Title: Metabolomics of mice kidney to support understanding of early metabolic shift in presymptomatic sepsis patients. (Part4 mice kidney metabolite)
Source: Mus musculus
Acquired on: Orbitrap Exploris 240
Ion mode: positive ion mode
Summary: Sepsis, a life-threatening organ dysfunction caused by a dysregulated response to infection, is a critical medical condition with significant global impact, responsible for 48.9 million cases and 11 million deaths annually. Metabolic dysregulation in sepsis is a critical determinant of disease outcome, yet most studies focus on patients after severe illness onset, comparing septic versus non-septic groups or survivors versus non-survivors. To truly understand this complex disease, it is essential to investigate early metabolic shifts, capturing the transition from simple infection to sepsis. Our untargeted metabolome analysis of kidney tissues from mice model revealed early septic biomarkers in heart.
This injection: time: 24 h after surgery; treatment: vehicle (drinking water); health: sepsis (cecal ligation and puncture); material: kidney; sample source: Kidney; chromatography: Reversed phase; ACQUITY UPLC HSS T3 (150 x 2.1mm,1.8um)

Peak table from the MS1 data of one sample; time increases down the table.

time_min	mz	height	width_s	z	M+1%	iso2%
6.88	501.787	9.9e5	3	2	49	-
6.88	413.276	7.7e5	4	1	22	-
6.88	652.412	7.6e5	3	-	-	-
6.88	523.349	7.3e5	3	1	26	-
6.88	458.298	5.4e5	4	-	-	-
6.88	781.212	5.2e5	2	-	-	-
6.88	326.709	4.6e5	3	-	-	-
6.88	594.387	3.7e5	4	-	-	-
6.88	781.323	3.0e5	3	-	-	-
6.88	781.545	2.7e5	3	-	-	-
6.88	416.311	2.6e5	4	-	-	-
6.88	548.325	2.4e5	5	-	-	-
6.89	575.354	1.1e6	3	2	64	-
6.89	373.245	9.1e5	5	-	-	-
6.89	761.088	8.1e5	3	3	119	-
6.89	589.862	6.1e5	3	-	-	-
6.89	571.068	5.0e5	3	2	112	-
6.89	781.433	3.6e5	3	-	-	-
6.89	445.265	3.6e5	3	-	-	-
6.89	387.296	3.2e5	3	-	-	-
6.90	267.132	1.7e6	3	-	-	-
6.90	200.128	1.4e6	3	-	-	-
6.90	403.255	8.5e5	6	1	22	-
6.90	395.227	7.4e5	3	-	-	-
6.90	359.229	7.3e5	5	-	-	-
6.90	571.320	7.2e5	3	2	36	-
6.90	472.256	5.4e5	5	-	-	-
6.90	546.333	5.2e5	3	-	-	-
6.90	411.200	5.0e5	3	-	-	-
6.90	140.107	4.5e5	3	-	-	-
6.90	389.219	4.5e5	3	-	-	-
6.90	545.331	3.5e5	5	-	-	-
6.90	241.068	2.7e5	3	-	-	-
6.90	678.981	2.5e5	3	-	-	-
6.91	331.163	1.2e6	4	1	21	-
6.91	452.761	1.1e6	3	2	57	-
6.91	456.282	6.5e5	3	-	-	-
6.91	631.003	6.3e5	3	3	127	-
6.91	415.304	4.6e5	4	-	-	-
6.91	407.229	4.1e5	5	-	-	-
6.91	185.165	3.6e5	5	-	-	-
6.91	640.006	2.7e5	3	-	-	-
6.91	708.715	2.6e5	3	-	-	-
6.93	636.312	1.8e6	3	1	39	-
6.93	511.347	1.2e6	3	1	30	-
6.93	283.142	9.0e5	4	-	-	-
6.93	530.355	8.4e5	3	-	-	-
6.93	72.081	7.7e5	3	-	-	-
6.93	553.360	6.4e5	3	-	-	-
6.93	540.843	6.3e5	3	2	52	-
6.93	785.421	6.2e5	2	-	-	-
6.93	213.160	6.1e5	5	-	-	-
6.93	602.304	6.1e5	2	-	-	-
6.93	173.081	5.6e5	3	-	-	-
6.93	360.213	4.5e5	4	-	-	-
6.93	348.723	4.3e5	3	-	-	-
6.93	357.236	4.2e5	3	-	-	-
6.93	234.134	3.9e5	3	-	-	-
6.93	589.290	3.7e5	2	-	-	-
6.93	849.414	2.6e5	3	-	-	-
6.94	435.260	1.6e6	3	1	25	-
6.94	696.434	1.1e6	3	2	61	-
6.94	650.349	8.9e5	3	1	27	-
6.94	431.250	6.8e5	3	-	-	-
6.94	439.253	6.5e5	3	-	-	-
6.94	628.368	5.4e5	3	-	-	-
6.94	457.243	4.4e5	3	-	-	-
6.94	340.163	4.4e5	3	-	-	-
6.94	537.293	3.8e5	3	-	-	-
6.94	459.769	3.6e5	3	-	-	-
6.94	346.234	3.6e5	9	-	-	-
6.94	583.321	3.2e5	3	-	-	-
6.94	684.890	2.9e5	3	-	-	-
6.94	374.229	2.6e5	7	-	-	-
6.94	764.398	2.4e5	7	-	-	-
6.95	343.165	1.1e6	3	-	-	-
6.95	276.181	1.0e6	3	-	-	-
6.95	572.330	9.3e5	3	2	62	-
6.95	767.175	8.2e5	3	-	-	-
6.95	766.926	7.2e5	3	2	63	-
6.95	613.742	6.9e5	3	-	-	-
6.95	613.942	6.8e5	3	-	-	-
6.95	498.804	5.5e5	5	2	47	-
6.95	766.675	5.1e5	3	-	-	-
6.95	109.101	3.6e5	9	-	-	-
6.95	740.465	2.9e5	3	-	-	-
6.95	733.086	2.8e5	3	3	144	-
6.96	381.211	5.8e5	3	1	17	-
6.96	759.652	5.5e5	3	-	-	-
6.96	759.902	5.3e5	3	-	-	-
6.96	379.249	4.6e5	3	-	-	-
6.96	227.175	4.3e5	4	-	-	-
6.96	613.541	4.2e5	3	-	-	-
6.96	614.143	3.7e5	3	-	-	-
6.96	759.402	3.4e5	3	1	51	-
6.96	294.179	3.3e5	3	-	-	-
6.96	532.325	2.4e5	5	-	-	-
6.97	544.346	8.9e5	3	-	-	-
6.97	180.102	8.6e5	3	-	-	-
6.97	794.378	6.6e5	3	2	101	-
